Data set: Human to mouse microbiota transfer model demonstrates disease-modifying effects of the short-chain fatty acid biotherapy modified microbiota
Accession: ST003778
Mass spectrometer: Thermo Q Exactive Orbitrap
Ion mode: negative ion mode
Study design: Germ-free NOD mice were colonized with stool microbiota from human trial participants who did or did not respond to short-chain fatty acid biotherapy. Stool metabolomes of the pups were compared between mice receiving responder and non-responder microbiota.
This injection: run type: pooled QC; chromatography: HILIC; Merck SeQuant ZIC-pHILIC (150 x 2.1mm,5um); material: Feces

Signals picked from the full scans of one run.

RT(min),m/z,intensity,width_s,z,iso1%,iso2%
3.18,241.056,6.1e5,13,-,-,-
3.18,635.487,5.9e5,15,-,-,-
3.18,685.503,5.0e5,11,-,-,-
3.20,165.040,7.2e6,14,-,-,-
3.20,239.059,7.1e6,15,-,-,-
3.20,279.232,6.1e6,62,-,-,-
3.20,313.078,4.8e6,14,1,25,16
3.20,663.519,2.0e6,37,1,46,-
3.20,637.502,1.7e6,36,-,-,-
3.20,303.233,1.5e6,32,1,26,-
3.20,240.059,1.1e6,16,-,-,-
3.20,283.206,1.1e6,11,-,-,-
3.20,661.504,1.1e6,14,1,45,-
3.20,91.022,6.1e5,15,-,-,-
3.20,166.039,6.0e5,11,-,-,-
3.20,312.291,5.3e5,7,-,-,-
3.20,167.037,4.6e5,13,-,-,-
3.20,683.543,4.3e5,28,-,-,-
3.21,285.222,1.2e6,14,1,24,-
3.23,223.028,2.0e6,14,-,-,-
3.23,673.479,1.2e6,33,1,54,14
3.23,644.597,1.0e6,64,1,50,-
3.23,329.248,8.9e5,27,-,-,-
3.23,149.009,5.6e5,12,-,-,-
3.23,297.047,5.3e5,11,-,-,-
3.23,681.529,4.9e5,39,-,-,-
3.24,339.199,1.9e6,25,1,27,-
3.24,277.217,1.4e6,36,-,-,-
3.24,665.534,1.3e6,41,-,-,-
3.24,305.248,8.4e5,32,-,-,-
3.24,843.557,8.3e5,30,-,-,-
3.24,751.547,6.5e5,40,-,-,-
3.24,638.506,6.4e5,53,-,-,-
3.24,871.587,5.4e5,17,-,-,-
3.24,896.598,5.1e5,18,1,44,-
3.26,536.504,1.4e6,65,-,-,-
3.27,736.489,1.5e6,28,1,61,-
3.27,713.485,8.8e5,23,-,-,-
3.29,738.506,3.0e6,36,-,-,-
3.29,764.517,2.5e6,30,1,50,-
3.29,750.543,1.3e6,61,-,-,-
3.29,870.583,1.1e6,25,-,-,-
3.29,688.488,7.0e5,35,-,-,-
3.29,869.572,6.3e5,26,-,-,-
3.30,818.554,4.5e6,41,1,49,-
3.30,846.584,4.2e6,37,1,46,-
3.30,325.184,3.1e6,26,1,20,-
3.30,311.099,2.5e6,26,1,28,18
3.30,844.569,2.2e6,35,1,46,-
3.30,740.522,2.0e6,39,-,-,-
3.30,265.147,1.5e6,15,-,-,-
3.30,850.609,8.7e5,49,-,-,-
3.32,281.248,2.3e7,36,1,20,-
3.32,766.535,2.3e6,53,1,42,25
3.32,311.295,2.0e6,24,-,-,-
3.32,842.554,1.4e6,41,-,-,-
3.32,806.554,7.4e5,40,-,-,-
3.32,840.539,5.7e5,26,1,59,-
3.32,702.508,5.3e5,39,-,-,-
3.32,872.595,5.0e5,34,-,-,-
3.33,714.508,3.8e6,36,1,42,-
3.33,311.168,3.6e6,24,1,21,-
3.33,712.490,1.8e6,36,-,-,-
3.33,739.506,1.7e6,38,-,-,-
3.33,795.568,1.2e6,31,-,-,-
3.33,722.514,6.1e5,19,-,-,-
3.33,834.587,6.1e5,9,1,49,-
3.33,537.507,5.6e5,63,-,-,-
3.35,820.569,1.6e7,58,1,47,-
3.35,716.522,7.8e6,57,1,41,12
3.35,794.554,3.0e6,42,-,-,-
3.35,742.538,2.1e6,54,1,45,-
3.35,511.303,1.7e6,33,1,27,-
3.35,297.152,1.5e6,19,1,18,-
3.35,868.569,1.1e6,28,-,-,-
3.35,91.177,9.5e5,50,-,-,-
3.35,816.538,9.4e5,32,1,50,-
3.35,96.969,6.3e5,58,-,-,-
3.35,730.538,5.2e5,33,-,-,-
3.35,91.288,4.8e5,34,-,-,-
3.36,283.264,2.4e7,27,1,20,3
3.36,848.600,5.9e6,56,1,48,-
3.36,792.541,2.1e6,39,1,45,-
3.36,94.980,1.3e6,9,-,-,-
3.36,741.527,9.5e5,35,-,-,-
3.36,301.217,7.1e5,33,-,-,-
3.36,483.272,4.7e5,29,-,-,-
3.38,807.558,4.3e5,24,-,-,-
3.39,249.149,1.1e6,16,-,-,-
3.41,255.233,2.6e7,24,1,19,2
3.41,280.236,1.3e6,57,-,-,-
3.41,745.558,8.0e5,34,1,27,-
3.41,823.589,7.1e5,36,-,-,-
3.42,269.248,1.4e6,27,-,-,-
3.44,248.080,1.0e6,17,2,43,-
3.45,241.217,1.4e6,32,-,-,-
3.47,744.552,2.0e6,50,-,-,-
3.47,253.217,1.5e6,27,-,-,-
3.48,267.233,6.3e5,24,1,24,-
3.50,509.288,4.8e5,29,-,-,-
